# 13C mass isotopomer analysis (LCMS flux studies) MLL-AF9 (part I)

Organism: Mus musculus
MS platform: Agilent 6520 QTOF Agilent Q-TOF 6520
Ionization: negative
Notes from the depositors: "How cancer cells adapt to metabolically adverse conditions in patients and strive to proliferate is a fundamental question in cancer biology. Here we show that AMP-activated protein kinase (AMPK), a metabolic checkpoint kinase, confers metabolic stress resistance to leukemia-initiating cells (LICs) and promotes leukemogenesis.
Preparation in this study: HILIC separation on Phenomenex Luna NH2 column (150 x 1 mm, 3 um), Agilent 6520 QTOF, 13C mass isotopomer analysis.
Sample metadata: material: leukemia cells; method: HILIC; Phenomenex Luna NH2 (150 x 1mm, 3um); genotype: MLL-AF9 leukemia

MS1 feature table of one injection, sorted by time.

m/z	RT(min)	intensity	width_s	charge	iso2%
271.226	3.85	3.7e3	28	1	-
321.074	3.85	2.1e3	36	-	-
181.064	3.85	1.5e3	61	-	-
833.589	3.85	1.4e3	8	-	-
875.528	3.87	1.4e3	30	-	-
684.461	3.87	1.3e3	29	-	-
395.092	3.88	1.4e3	41	-	-
859.611	3.88	1.4e3	20	1	-
151.040	3.90	1.9e3	16	-	-
136.016	3.90	1.8e3	13	-	-
855.504	3.90	1.7e3	25	1	-
215.124	3.90	1.6e3	15	-	-
825.507	3.90	1.2e3	20	-	-
368.358	3.92	3.5e3	17	-	-
890.554	3.92	1.3e3	24	-	-
188.045	3.92	1.3e3	39	-	-
168.066	3.93	2.7e3	29	-	-
674.511	3.93	1.6e3	33	-	-
360.124	3.93	1.5e3	14	-	-
817.522	3.93	1.5e3	41	-	-
323.071	3.93	1.2e3	18	-	-
701.571	3.95	1.6e3	8	-	-
805.486	3.97	2.3e3	49	-	-
403.328	3.97	1.5e3	17	-	-
249.155	3.97	1.3e3	14	-	-
463.351	3.98	3.7e3	37	-	-
467.168	3.98	3.2e3	12	-	-
138.019	3.98	2.3e3	29	-	-
879.558	4.00	2.3e3	51	1	-
187.132	4.00	1.9e3	20	-	-
806.516	4.00	1.9e3	18	1	-
523.104	4.00	1.2e3	27	-	-
253.145	4.02	4.5e3	15	-	-
503.095	4.02	1.8e3	24	1	-
115.035	4.02	1.5e3	38	-	-
223.035	4.02	1.5e3	10	-	-
903.558	4.03	1.8e3	65	-	-
124.990	4.03	1.5e3	18	-	-
627.498	4.03	1.4e3	27	-	-
401.048	4.03	1.3e3	9	-	-
